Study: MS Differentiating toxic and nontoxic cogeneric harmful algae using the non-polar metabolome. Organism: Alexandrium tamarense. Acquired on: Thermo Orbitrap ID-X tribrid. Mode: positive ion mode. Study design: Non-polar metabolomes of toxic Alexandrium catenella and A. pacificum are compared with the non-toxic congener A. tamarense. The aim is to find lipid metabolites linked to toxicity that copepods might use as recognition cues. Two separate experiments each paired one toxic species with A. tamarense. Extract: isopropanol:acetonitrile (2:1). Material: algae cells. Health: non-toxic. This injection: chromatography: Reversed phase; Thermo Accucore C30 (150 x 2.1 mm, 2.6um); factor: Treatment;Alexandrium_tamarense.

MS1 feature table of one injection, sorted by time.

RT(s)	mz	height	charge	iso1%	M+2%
164	782.485	4.7e5	-	-	-
165	708.416	2.9e6	1	46	-
165	666.369	2.6e6	1	27	-
165	722.431	2.5e6	1	44	-
165	795.518	2.5e6	1	31	-
165	746.596	2.4e6	-	-	-
165	739.606	2.1e6	-	-	-
165	777.455	1.9e6	1	37	-
165	759.651	1.6e6	-	-	-
165	741.640	1.6e6	-	-	-
165	764.606	1.4e6	-	-	-
165	660.462	1.1e6	1	43	-
165	359.316	9.9e5	-	-	-
165	402.339	8.9e5	-	-	-
165	376.342	7.2e5	-	-	-
165	665.418	7.2e5	1	41	-
165	341.305	6.5e5	-	-	-
165	764.568	6.3e5	1	37	-
165	427.195	6.0e5	-	-	-
165	724.536	5.8e5	1	58	-
165	615.444	5.3e5	-	-	-
165	688.494	4.9e5	1	44	-
165	647.450	3.8e5	-	-	-
165	697.444	3.7e5	-	-	-
165	830.542	3.5e5	-	-	-
165	396.347	1.4e6	1	26	-
165	1715.034	1.3e6	1	100	50
165	694.466	9.1e5	-	-	-
165	710.499	5.4e5	1	49	-
166	1150.794	1.6e6	1	57	-
166	732.541	9.7e5	1	40	-
166	768.541	7.6e5	-	-	-
166	804.493	3.8e5	-	-	-
166	760.500	1.8e6	1	55	-
166	904.524	1.0e6	1	44	-
166	257.190	5.9e5	-	-	-
166	862.583	5.7e5	-	-	-
166	1539.969	4.7e5	-	-	-
166	954.667	4.7e5	-	-	-
166	790.784	4.5e5	-	-	-
167	868.594	1.9e6	1	86	-
167	173.448	9.4e5	-	-	-
167	587.410	7.6e5	-	-	-
167	566.463	4.8e5	-	-	-
167	749.451	3.2e5	-	-	-
167	854.578	2.7e6	1	65	16
167	811.511	2.1e6	1	59	-
167	1741.049	2.0e6	1	128	80
167	749.463	1.2e6	1	32	-
167	805.429	7.1e5	1	48	-
167	810.515	6.7e5	-	-	-
167	809.500	5.3e5	-	-	-
167	778.290	4.9e5	-	-	-
167	1850.982	4.4e5	-	-	-
167	944.625	4.2e5	-	-	-
167	896.554	3.3e5	-	-	-
168	173.449	8.8e5	-	-	-
168	622.447	6.9e5	-	-	-
168	826.547	4.6e5	-	-	-
168	848.619	3.8e5	1	57	-
168	955.670	3.1e5	1	94	-
168	810.496	1.7e6	1	48	-
168	692.488	9.1e5	1	39	-
168	754.477	6.4e5	-	-	-
168	642.494	4.9e5	-	-	-
168	889.535	4.4e5	-	-	-
168	957.686	3.9e5	-	-	-
168	973.717	3.2e5	-	-	-
168	972.713	3.1e5	-	-	-
169	886.583	1.4e6	1	41	-
169	850.583	1.1e6	1	55	-
169	694.504	7.6e5	-	-	-
169	728.567	5.5e5	-	-	-
169	1004.682	5.5e5	-	-	-
169	522.436	4.6e5	-	-	-
169	852.620	4.6e5	-	-	-
169	846.588	4.3e5	-	-	-
169	979.539	4.0e5	-	-	-
170	416.373	2.5e6	1	33	-
170	934.641	1.8e6	1	62	25
170	360.326	1.7e6	1	23	-
170	436.342	1.7e6	1	38	-
170	478.389	9.9e5	1	48	-
170	492.405	5.7e5	-	-	-
170	955.541	4.7e5	-	-	-
170	472.436	4.0e5	-	-	-
170	857.610	3.8e5	-	-	-
170	700.536	1.5e6	1	42	-
170	946.640	1.3e6	1	67	-
170	1006.698	1.2e6	1	74	-
170	779.472	1.2e6	-	-	-
170	706.525	6.3e5	-	-	-
170	636.505	5.0e5	-	-	-
171	1744.067	9.2e5	-	-	-
171	734.557	6.6e5	1	64	-
171	550.468	5.9e5	-	-	-
171	874.640	9.2e5	1	64	-
171	1542.996	6.0e5	1	111	-
171	813.515	4.8e5	-	-	-
171	1020.714	4.5e5	-	-	-
171	642.437	4.1e5	-	-	-
172	770.557	1.5e6	1	55	-
172	904.724	1.2e6	1	45	-
172	784.573	7.6e5	-	-	-
172	800.531	5.4e5	-	-	-
172	792.824	5.1e5	-	-	-
172	871.589	4.1e5	-	-	-
172	856.594	2.8e6	1	42	18
172	769.489	2.7e6	1	62	13
172	814.529	1.9e6	1	22	-
172	870.609	1.7e6	-	-	-
172	635.467	8.3e5	1	38	-
172	751.477	7.6e5	-	-	-
172	827.542	6.2e5	-	-	-
172	780.282	5.6e5	-	-	-
172	1060.693	5.6e5	-	-	-
172	624.462	5.4e5	-	-	-
172	335.258	4.9e5	-	-	-
172	828.563	4.1e5	-	-	-
172	1851.002	3.1e5	-	-	-
173	688.536	2.9e6	1	40	-
173	1004.631	1.6e6	1	46	36
173	173.449	1.4e6	-	-	-
173	983.574	1.1e6	1	79	-
173	589.425	1.0e6	-	-	-
173	766.583	6.0e5	-	-	-
173	1583.029	4.4e5	-	-	-
173	1585.035	4.1e5	-	-	-
173	744.541	2.7e6	1	56	14
173	340.357	7.7e5	-	-	-
173	751.469	5.2e5	-	-	-
173	785.576	4.9e5	-	-	-
173	852.556	4.3e5	-	-	-
173	1046.678	4.1e5	-	-	-
174	988.599	2.7e6	1	64	27
174	984.656	1.0e6	1	59	-
174	807.445	8.4e5	1	54	-
174	905.574	8.2e5	-	-	-
174	906.578	8.1e5	-	-	-
174	712.515	6.0e5	-	-	-
174	930.540	3.1e5	-	-	-
174	908.625	1.3e6	1	56	-
174	726.552	1.2e6	-	-	-
174	888.599	9.5e5	-	-	-
174	788.567	9.1e5	1	66	-
174	1750.036	8.8e5	1	110	74
174	776.233	6.7e5	-	-	-
174	1001.602	5.7e5	-	-	-
174	985.581	5.4e5	-	-	-
175	975.667	1.4e6	1	86	-
175	830.578	1.2e6	-	-	-
175	696.520	8.3e5	1	50	-
175	1004.682	5.6e5	1	37	-
175	902.614	4.1e5	-	-	-
175	826.620	4.0e5	-	-	-
175	810.516	3.9e5	-	-	-
176	958.698	1.2e6	-	-	-
176	642.473	7.0e5	-	-	-
176	406.217	6.3e5	-	-	-
176	831.492	3.7e5	1	41	-
176	772.573	2.8e6	1	50	11
176	780.493	1.2e6	1	47	13
176	806.509	7.0e5	1	51	-
176	724.552	4.0e5	1	49	-
176	492.405	3.6e5	-	-	-
177	875.635	2.0e6	1	46	-
177	832.572	1.1e6	1	59	-
177	416.373	7.2e5	-	-	-
177	842.554	5.8e5	1	63	-
177	436.342	1.0e6	-	-	-
177	413.421	1.0e6	1	27	-
177	506.442	8.5e5	1	40	-
177	478.389	4.7e5	-	-	-
178	391.366	1.6e6	1	24	-
178	796.615	1.1e6	1	47	-
178	414.442	1.1e6	1	30	-
178	710.578	9.3e5	1	49	-
178	929.625	7.5e5	1	74	-
178	442.473	6.5e5	1	25	-
178	759.743	6.3e5	1	53	-
178	825.584	5.5e5	1	49	-
178	413.266	3.9e5	1	35	-
178	871.619	2.3e6	1	67	23
178	793.486	2.2e6	1	53	15
178	846.608	4.6e5	1	48	-
178	601.444	4.2e5	1	58	-
179	759.661	1.2e6	1	46	-
179	624.520	5.8e5	1	50	-
179	852.598	9.6e5	1	68	-
179	816.562	7.1e5	-	-	-
179	561.451	5.4e5	-	-	-
179	596.489	5.0e5	-	-	-
179	855.594	4.8e5	-	-	-
179	622.504	3.6e5	1	53	-
179	1588.987	3.6e5	-	-	-
179	885.474	3.1e5	-	-	-
180	1611.984	3.1e6	1	111	71
180	1006.698	2.9e6	1	74	24
180	958.560	1.5e6	1	74	14
180	1163.881	1.2e6	1	104	32
180	838.527	1.0e6	1	49	-
180	359.258	6.5e5	-	-	-
180	870.588	5.7e5	-	-	-
180	1583.028	5.1e5	1	82	-
180	800.531	4.6e5	-	-	-
180	787.693	3.5e5	-	-	-
180	818.556	3.4e5	-	-	-
180	837.531	3.3e5	-	-	-
180	978.703	3.2e5	1	64	-
180	1185.863	3.1e5	1	61	-
181	1228.705	1.9e6	1	50	27
181	706.719	1.6e6	1	40	-
181	574.468	1.6e6	1	40	-
181	746.536	1.1e6	1	56	-
181	815.586	8.7e5	-	-	-
181	419.316	8.4e5	1	17	-
181	829.594	8.3e5	1	42	-
181	762.531	8.1e5	1	57	-
181	1651.021	8.0e5	1	113	65
181	1751.052	6.0e5	1	154	79
181	1002.615	2.8e6	1	70	25
181	633.452	2.5e6	1	37	-
181	752.588	1.8e6	1	41	9
181	839.542	1.4e6	-	-	-
181	829.584	1.2e6	1	48	-
181	854.542	1.1e6	1	44	-
181	882.609	1.1e6	-	-	-
181	896.625	1.0e6	1	58	-
181	850.560	8.7e5	1	64	-
181	795.505	8.4e5	1	44	-
181	331.227	8.3e5	-	-	-
181	982.698	7.0e5	-	-	-
181	961.511	4.2e5	-	-	-
181	621.473	4.1e5	1	42	-
181	1769.083	3.4e5	-	-	-
182	656.510	2.8e6	-	-	-
182	824.531	2.5e6	1	72	12
182	508.556	8.5e5	1	48	-
182	774.567	6.5e5	1	50	-
182	871.592	4.5e5	-	-	-
182	959.554	4.3e5	1	46	-
182	842.593	4.1e5	-	-	-
182	796.573	1.3e6	1	59	-
182	828.599	1.1e6	1	28	52
182	670.526	4.9e5	-	-	-
182	829.486	4.9e5	-	-	-
182	466.535	4.6e5	-	-	-
182	884.605	3.4e5	-	-	-
183	666.552	2.2e6	1	38	-
183	324.326	8.4e5	-	-	-
183	861.479	5.4e5	-	-	-
183	682.526	3.4e5	-	-	-
183	684.541	3.0e6	1	50	-
183	756.493	2.0e6	1	38	-
183	657.513	1.3e6	1	32	-
183	830.509	1.3e6	1	41	-
183	978.615	1.3e6	1	62	-
183	744.520	6.0e5	-	-	-
183	772.551	5.0e5	-	-	-
183	894.173	4.3e5	-	-	-
183	879.161	4.2e5	-	-	-
183	589.446	3.6e5	-	-	-
184	726.588	2.1e6	1	40	-
184	740.604	1.5e6	1	61	17
184	839.600	1.3e6	1	51	-
184	885.608	3.7e5	-	-	-
184	639.483	3.5e5	-	-	-
184	661.465	1.3e6	1	40	-
184	1071.607	8.6e5	1	88	-
184	909.679	5.0e5	-	-	-
184	413.266	4.2e5	-	-	-
184	751.491	3.6e5	-	-	-
184	922.640	3.2e5	-	-	-
185	868.570	2.6e6	1	51	-
185	793.486	1.4e6	-	-	-
185	675.676	7.5e5	-	-	-
185	312.326	5.5e5	-	-	-
185	764.531	4.6e5	1	50	-
185	856.558	3.5e5	-	-	-
185	737.472	3.3e5	-	-	-
185	338.342	1.3e6	-	-	-
185	660.505	7.7e5	1	51	-
185	462.415	7.1e5	-	-	-
186	708.562	1.9e6	1	29	-
187	173.449	1.1e6	-	-	-
187	884.625	8.9e5	1	65	-
187	1522.050	4.2e5	-	-	-
187	742.562	6.9e5	-	-	-
187	351.268	5.3e5	-	-	-
188	1439.022	2.7e6	1	87	47
188	635.467	2.6e6	1	57	-
188	840.543	1.5e6	1	45	-
188	333.242	1.1e6	-	-	-
188	797.520	8.2e5	1	53	-
188	790.610	7.9e5	-	-	-
188	926.535	6.1e5	-	-	-
188	925.532	6.1e5	-	-	-
188	1446.955	4.8e5	1	59	-
188	630.413	4.1e5	-	-	-
188	653.442	4.1e5	-	-	-
188	1850.984	3.7e5	-	-	-
188	780.353	3.7e5	-	-	-
188	852.576	3.3e5	-	-	-
188	173.448	1.5e6	-	-	-
188	698.499	1.5e6	1	36	-
188	760.573	1.0e6	1	54	-
188	334.246	5.1e5	-	-	-
189	826.546	3.1e6	1	60	16
189	958.571	1.1e6	-	-	-
189	784.571	8.0e5	-	-	-
189	898.640	7.3e5	1	54	-
189	858.540	7.3e5	-	-	-
189	478.389	6.1e5	-	-	-
189	835.476	6.1e5	-	-	-
189	754.562	5.2e5	-	-	-
189	646.504	4.6e5	-	-	-
189	579.896	4.1e5	-	-	-
189	941.527	3.3e5	-	-	-
189	686.557	2.6e6	1	45	-
189	587.410	1.9e6	1	30	-
189	610.447	1.2e6	1	53	-
189	876.656	9.4e5	1	57	-
189	740.546	7.5e5	-	-	-
189	1579.021	6.5e5	1	99	52
189	642.473	5.9e5	-	-	-
189	1028.631	5.5e5	1	84	-
189	833.596	5.2e5	-	-	-
189	879.576	3.6e5	-	-	-
190	843.502	5.4e5	1	52	-
190	924.656	4.6e5	-	-	-
190	406.217	4.2e5	-	-	-
190	730.582	3.1e5	-	-	-
190	605.420	2.2e6	1	42	-
190	830.614	1.1e6	1	55	-
190	331.227	9.2e5	1	35	-
190	810.540	7.7e5	-	-	-
190	1231.815	7.1e5	1	98	43
190	383.400	5.4e5	-	-	-
190	1387.924	5.1e5	-	-	-
190	598.447	4.5e5	-	-	-
190	898.544	4.2e5	-	-	-
191	812.604	2.3e6	1	55	-
191	870.588	1.9e6	1	60	-
191	787.464	1.2e6	1	41	-
191	649.458	7.5e5	1	52	-
191	798.588	3.4e5	-	-	-
191	809.446	3.2e5	-	-	-
192	664.536	1.5e6	1	42	-
192	930.645	1.4e6	1	61	-
192	743.471	4.4e5	-	-	-
192	797.556	3.9e5	1	45	81
192	808.524	3.7e5	-	-	-
192	814.583	2.3e6	1	62	-
192	770.557	9.1e5	-	-	-
192	848.604	8.3e5	-	-	-
192	1564.063	6.6e5	-	-	-
192	1555.021	4.4e5	-	-	-
192	914.651	3.8e5	-	-	-
193	860.605	1.1e6	1	58	-
193	1116.668	1.1e6	1	74	-
193	841.579	6.0e5	-	-	-
193	860.625	4.1e5	-	-	-
193	611.467	1.1e6	1	44	-
193	728.567	7.8e5	1	41	-
193	1645.116	7.8e5	1	123	-
194	771.560	6.0e5	-	-	-
194	838.616	5.7e5	-	-	-
194	218.276	4.4e5	-	-	-
194	1766.181	1.5e6	1	147	58
194	879.978	9.5e5	-	-	-
194	866.310	5.7e5	-	-	-
194	880.994	5.6e5	-	-	-
195	865.321	9.1e5	-	-	-
195	578.499	3.1e6	1	37	-
195	838.619	2.0e6	1	48	-
196	377.284	6.6e5	-	-	-
196	810.529	5.4e5	-	-	-
197	173.449	2.0e6	-	-	-
197	368.389	1.4e6	-	-	-
198	746.557	2.4e6	1	53	-
198	778.714	1.3e6	-	-	-
198	766.504	1.1e6	-	-	-
198	777.586	8.5e5	-	-	-
198	767.493	7.2e5	-	-	-
198	173.448	2.2e6	-	-	-
198	844.630	1.9e6	1	69	-
198	674.520	1.7e6	-	-	-
198	388.357	7.6e5	-	-	-
198	193.268	5.7e5	-	-	-
198	1850.983	5.5e5	-	-	-
198	779.729	5.5e5	-	-	-
199	740.546	1.7e6	-	-	-
199	616.515	1.3e6	-	-	-
199	808.524	1.0e6	-	-	-
199	612.462	6.2e5	-	-	-
199	1783.881	5.4e5	-	-	-
199	653.441	5.0e5	-	-	-
199	620.510	4.8e5	-	-	-
199	1566.119	2.2e6	1	129	66
199	607.436	1.6e6	-	-	-
